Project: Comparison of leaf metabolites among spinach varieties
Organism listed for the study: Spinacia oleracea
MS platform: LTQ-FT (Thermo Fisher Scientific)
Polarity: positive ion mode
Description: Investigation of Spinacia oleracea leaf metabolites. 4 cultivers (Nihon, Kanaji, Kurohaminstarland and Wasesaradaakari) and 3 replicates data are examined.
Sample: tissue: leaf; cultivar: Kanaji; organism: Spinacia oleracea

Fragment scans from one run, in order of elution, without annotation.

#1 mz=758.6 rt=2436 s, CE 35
715.4   100
617.5   77
476.4   70
286.9   53
437.2   49
575.5   48
504.4   48
494.2   43
585.4   21
635.2   20
522.2   18
599.3   16
739.6   16
281.3   14
596.1   13
740.4   12
543.4   12
264.9   11

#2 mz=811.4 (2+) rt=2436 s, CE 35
736.8   100
680.5   61
737.6   40
788.5   26
666.6   21
793.6   17
1165.6   15
722.7   12
1164.6   11
679.8   11
1222.5   10
1066.5   7
1166.6   7
728.0   7
995.5   6
665.9   4
723.5   4
994.3   4

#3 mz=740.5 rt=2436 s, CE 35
599.4   100

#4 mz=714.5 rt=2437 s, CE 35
573.5   100
572.9   9

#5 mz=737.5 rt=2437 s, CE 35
596.5   100
595.5   12

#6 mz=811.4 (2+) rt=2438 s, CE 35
736.9   100
680.2   39
1165.5   16
666.3   12
681.0   12
788.3   12
722.8   10
793.9   7
1164.5   6
1222.6   6
789.0   6
1066.5   5
1166.5   4
1065.5   4
667.1   3
728.1   3
723.6   3
793.1   3

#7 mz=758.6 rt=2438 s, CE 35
617.4   100
504.2   97
476.6   93
740.6   73
494.2   47
575.4   43
478.1   37
496.6   24
715.5   21
437.3   21
714.5   20
611.4   16
310.9   16
522.5   16
391.4   15
743.1   14
726.4   13
364.1   13

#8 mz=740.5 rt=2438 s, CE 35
599.4   100

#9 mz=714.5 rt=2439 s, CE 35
573.4   100

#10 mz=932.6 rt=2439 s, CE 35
594.6   100
619.2   88
654.2   42
876.4   32

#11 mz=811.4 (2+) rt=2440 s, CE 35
736.7   100
680.3   64
737.5   48
788.5   25
1165.5   21
666.2   17
722.9   14
681.1   12
1164.5   10
728.0   9
793.3   8
794.0   8
1222.5   8
1066.4   7
1166.6   5
723.6   5
667.0   4
1067.5   4

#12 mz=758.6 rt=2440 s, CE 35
740.4   100
735.0   86
494.5   63
715.5   62
678.4   35
575.6   34
736.0   31
596.3   29
704.8   27
642.4   26
595.6   25
504.7   22
617.6   22
293.4   21
646.9   17
736.7   16
496.3   15
445.3   14

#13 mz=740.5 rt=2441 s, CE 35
599.4   100

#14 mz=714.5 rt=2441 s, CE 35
573.4   100

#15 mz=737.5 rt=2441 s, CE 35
596.3   100

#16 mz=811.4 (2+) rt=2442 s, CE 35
736.7   100
680.5   60
737.4   44
788.5   30
723.0   23
1165.6   23
666.3   17
1164.7   16
679.8   11
728.0   11
1222.5   11
1066.6   9
793.6   8
1166.6   7
667.0   7
995.4   7
789.3   6
308.2   5

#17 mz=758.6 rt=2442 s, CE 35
715.3   100
494.3   45
740.1   35
382.9   32
672.4   31
522.5   30
476.4   30
617.2   18
695.5   16
489.0   16
540.3   13
504.3   12
595.6   12
281.2   12
686.6   11
348.3   11
645.7   11
456.5   11

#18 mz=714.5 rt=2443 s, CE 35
573.4   100

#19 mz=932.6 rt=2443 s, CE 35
654.2   100
653.3   52
886.1   42
519.3   33
709.6   29
393.2   20
788.8   18
658.1   18
655.1   17

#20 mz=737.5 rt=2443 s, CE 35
596.3   100

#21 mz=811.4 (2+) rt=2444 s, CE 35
736.8   100
680.2   48
737.5   19
788.3   19
1165.5   15
681.0   12
666.2   12
722.8   11
1164.6   10
1222.6   8
794.0   8
1066.5   6
788.9   6
1221.7   5
728.5   5
793.3   5
727.7   5
1166.5   4

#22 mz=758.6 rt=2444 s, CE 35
715.3   100
504.3   62
476.4   61
494.2   59
740.1   45
503.3   38
624.2   36
618.5   35
522.4   32
617.5   30
735.9   27
480.7   27
596.8   26
500.5   22
313.3   19
515.1   17
386.1   17
455.1   15

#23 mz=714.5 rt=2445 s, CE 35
573.4   100

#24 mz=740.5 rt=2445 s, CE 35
599.4   100

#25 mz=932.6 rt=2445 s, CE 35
608.5   100
479.1   51
320.9   48
802.5   41
888.2   27
681.6   21
875.8   20
914.8   18
491.7   14
594.6   14
709.2   13
801.5   7
653.6   7

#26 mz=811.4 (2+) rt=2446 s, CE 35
737.0   100
680.2   54
788.5   23
1165.5   16
666.5   16
736.4   13
681.0   13
722.8   11
1222.5   10
1164.6   8
728.0   8
1066.5   8
1065.5   7
794.0   6
1166.5   6
793.3   5
738.0   5
723.4   4

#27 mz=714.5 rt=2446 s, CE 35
573.4   100

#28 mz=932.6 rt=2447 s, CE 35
770.7   100
880.4   66
603.4   65
718.4   46
501.4   39
771.5   38
722.7   31
372.2   18
875.8   15
848.6   13

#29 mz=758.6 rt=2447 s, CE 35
617.4   100
715.4   87
745.7   41
476.2   39
740.2   30
589.5   24
697.5   22
504.1   17
455.3   17
736.1   16
737.2   15
360.1   14
660.4   14
722.9   10
494.1   10
596.4   9
713.4   9
664.3   8

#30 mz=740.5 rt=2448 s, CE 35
599.5   100

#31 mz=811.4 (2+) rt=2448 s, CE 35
736.7   100
680.2   54
737.4   32
680.9   16
1165.5   15
788.3   15
1164.6   14
666.2   13
722.7   12
793.6   10
1222.6   8
788.9   7
1066.5   6
728.0   6
1065.4   5
723.3   5
666.8   5
1221.7   4

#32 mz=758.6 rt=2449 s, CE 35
504.4   100
715.2   93
560.3   67
617.3   64
494.2   39
674.6   28
522.1   27
558.3   25
476.2   20
595.2   18
281.0   17
728.0   17
322.3   16
448.3   13
380.9   13
599.7   12
596.4   11
236.4   10

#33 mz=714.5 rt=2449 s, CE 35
573.4   100

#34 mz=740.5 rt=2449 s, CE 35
599.4   100

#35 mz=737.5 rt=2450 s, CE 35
596.3   100
595.4   9

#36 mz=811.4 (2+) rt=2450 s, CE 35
736.9   100
680.5   41
788.5   17
1165.6   15
722.7   13
666.1   10
793.6   9
1164.7   8
679.8   8
1222.5   7
1066.5   6
723.5   4
727.9   4
1221.5   3
1166.5   3
1065.4   3
995.3   3
667.0   3

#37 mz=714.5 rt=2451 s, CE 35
573.4   100

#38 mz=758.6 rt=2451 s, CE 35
715.3   100
476.4   64
617.6   55
281.3   26
494.4   16
729.1   15
456.2   14
596.3   14
505.1   12
220.9   11
575.4   10
522.2   10
271.3   9
428.3   9
429.1   9
714.5   8
543.5   8
504.2   7

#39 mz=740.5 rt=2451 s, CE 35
599.4   100

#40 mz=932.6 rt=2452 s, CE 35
915.7   100
779.4   99
914.3   65
709.6   55
838.6   46
654.3   33
655.5   31
771.6   26
754.8   19
860.7   15
653.4   12

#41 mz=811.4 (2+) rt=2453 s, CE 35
736.8   100
680.3   46
737.5   36
722.8   18
1165.5   16
788.3   16
681.1   14
666.2   13
793.6   10
1066.4   8
1222.6   8
789.1   7
1164.5   7
727.8   6
667.0   5
995.4   5
1166.4   5
1065.4   4

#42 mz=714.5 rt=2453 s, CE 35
573.3   100

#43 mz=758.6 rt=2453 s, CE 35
715.3   100
494.3   50
740.5   42
503.9   38
477.9   38
578.6   30
476.6   29
617.4   27
445.3   21
665.8   21
498.4   19
646.3   18
711.8   17
596.1   16
646.9   15
575.1   14
616.5   14
682.0   13

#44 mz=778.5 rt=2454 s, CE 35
500.4   100
518.4   92
387.4   81
700.3   54
637.5   42
595.6   39
488.4   31
746.4   24
317.5   23
760.4   21
675.2   20
339.3   19
437.7   18
455.3   17
734.3   12
376.2   12
425.7   10
423.6   10

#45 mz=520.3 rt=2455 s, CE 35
502.3   100
184.1   34

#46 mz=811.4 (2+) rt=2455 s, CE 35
736.9   100
680.3   52
788.5   19
1165.5   15
666.5   13
722.7   12
1164.7   8
793.5   8
728.1   7
1222.5   6
1066.5   5
995.4   4
1166.6   4
794.4   4
723.4   3
1221.7   3
308.2   3
737.9   3

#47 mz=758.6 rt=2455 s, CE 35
476.6   100
617.3   98
715.2   73
419.1   72
522.1   55
740.2   53
741.6   49
504.3   47
337.4   31
494.5   28
595.6   26
341.3   23
609.1   16
265.3   16
611.3   15
302.4   13
281.5   12
704.1   12

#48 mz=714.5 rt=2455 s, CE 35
573.4   100

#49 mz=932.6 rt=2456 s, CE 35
914.6   100
865.7   71
704.6   40
900.0   24
653.4   23
626.0   21
886.5   19
901.2   18
752.3   10
413.5   6
811.5   5

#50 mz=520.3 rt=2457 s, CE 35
502.3   100
184.2   33

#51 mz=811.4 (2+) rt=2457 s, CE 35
737.0   100
680.2   51
788.4   24
1165.5   16
736.3   14
666.2   13
681.0   12
722.8   12
793.6   11
1222.5   10
1164.5   9
1066.5   8
1166.5   6
723.5   6
1065.4   5
1221.6   4
667.0   4
727.8   4

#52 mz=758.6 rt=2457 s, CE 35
548.5   100
504.2   94
617.4   56
521.0   44
589.6   41
587.5   40
640.4   33
494.0   33
443.7   28
715.2   28
728.2   27
758.2   26
359.5   26
436.5   24
476.4   23
574.9   22
603.6   22
467.3   19

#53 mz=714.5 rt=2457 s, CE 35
573.4   100

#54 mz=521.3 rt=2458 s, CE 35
503.3   100
184.2   34
502.4   17
345.2   10
185.2   7

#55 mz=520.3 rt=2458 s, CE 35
502.3   100
184.2   32

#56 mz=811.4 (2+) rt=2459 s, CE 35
736.7   100
680.2   54
737.5   26
788.4   21
1165.5   21
722.8   17
666.2   16
680.9   15
793.5   11
1164.6   10
1066.4   9
1222.5   7
1166.6   6
728.5   5
789.0   5
723.5   5
667.0   4
1065.4   4

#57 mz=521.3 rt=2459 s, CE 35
503.3   100
184.1   33
502.3   26
345.1   10
185.1   7

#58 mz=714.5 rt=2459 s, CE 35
573.4   100

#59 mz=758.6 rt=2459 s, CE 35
617.4   100
715.1   97
627.9   84
596.2   73
699.1   61
281.1   53
638.6   51
494.4   50
504.1   49
547.4   42
574.7   40
584.4   35
523.0   33
476.1   33
502.7   27
575.7   27
521.7   25
692.2   23

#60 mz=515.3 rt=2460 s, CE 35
497.2   100
353.3   78
419.2   39
479.3   23
443.3   22
387.6   18
369.3   18
506.0   18
396.6   17
449.4   14
405.3   14
371.1   13
444.5   10
350.6   9
277.2   8
469.2   7
458.2   6
423.2   6

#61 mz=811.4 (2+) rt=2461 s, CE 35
736.7   100
680.2   58
737.5   32
788.5   25
1165.5   19
666.2   15
680.9   15
722.8   12
793.6   12
1222.5   9
1166.6   9
1164.5   7
1066.6   7
1065.4   6
723.5   4
728.2   4
1223.5   4
1221.5   4

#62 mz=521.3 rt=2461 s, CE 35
503.3   100
184.2   28
502.5   9
345.2   9
185.1   6

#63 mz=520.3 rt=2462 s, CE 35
502.3   100
184.2   31

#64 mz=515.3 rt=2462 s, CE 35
497.3   100
353.3   70
437.2   20
479.2   16
461.2   16
371.0   15
419.3   14
395.3   13
396.6   10
443.3   10
377.2   9
466.5   8
350.3   7
470.2   7
458.8   6
368.9   6
261.4   6
337.4   6

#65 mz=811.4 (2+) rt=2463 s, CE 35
736.8   100
680.2   49
737.4   26
788.5   24
1165.5   18
681.0   16
666.4   15
722.8   10
793.6   8
1222.5   8
1164.5   8
728.2   6
1066.4   5
1166.5   5
1221.6   5
1065.4   4
723.6   4
665.7   4

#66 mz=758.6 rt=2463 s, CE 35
476.6   100
501.0   72
494.4   66
504.7   58
566.3   55
437.3   41
595.5   38
277.6   33
569.3   23
617.5   22
609.9   20
715.6   19
740.5   17
428.4   16
722.0   15
522.3   12
433.3   11
265.4   9

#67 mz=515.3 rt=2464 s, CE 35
497.3   100
353.3   74
371.1   53
419.3   33
479.3   32
437.2   27
405.2   15
461.3   12
303.2   11
364.5   10
423.3   10
455.3   9
261.2   9
450.6   9
395.1   8
333.5   8
425.3   8
279.2   7

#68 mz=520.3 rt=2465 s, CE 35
502.3   100
184.1   34

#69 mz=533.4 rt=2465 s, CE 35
354.3   100
353.4   63
515.6   56
498.3   14
262.3   14
466.6   13
335.4   11
261.4   10
483.7   10
497.6   9
490.0   8
473.9   7
336.1   7
244.3   6
406.1   6
447.3   5
513.4   5
505.4   4

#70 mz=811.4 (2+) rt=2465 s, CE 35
736.7   100
680.5   44
737.4   23
788.3   21
679.8   15
1165.5   15
666.1   14
722.7   13
1164.5   12
793.5   9
1222.5   8
1066.5   7
1065.4   5
789.0   4
666.9   4
1221.5   4
1166.5   4
728.5   4

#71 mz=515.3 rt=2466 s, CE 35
497.2   100
353.3   38
479.3   26
419.2   22
405.3   20
437.2   18
371.1   18
443.3   16
461.4   15
395.2   13
279.6   7
396.7   6
431.2   5
375.3   5
297.2   4
459.2   4
337.4   4
352.0   4

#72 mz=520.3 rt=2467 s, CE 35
502.3   100
184.1   40

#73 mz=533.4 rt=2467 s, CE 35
354.3   100
353.1   37
515.4   26
516.1   21
498.4   19
262.3   14
336.2   11
480.2   11
505.4   8
261.4   7
447.3   6
467.2   6
335.2   6
497.2   6
401.6   5
466.2   5
461.1   5
460.2   5

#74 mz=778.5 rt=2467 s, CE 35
695.7   100
760.3   73
762.0   68
739.5   46
558.6   36
700.3   27
761.1   27
521.5   26
315.2   24
500.5   24
718.3   24
457.8   24
595.0   21
560.9   19
637.4   13
321.1   12
734.2   11
288.4   10
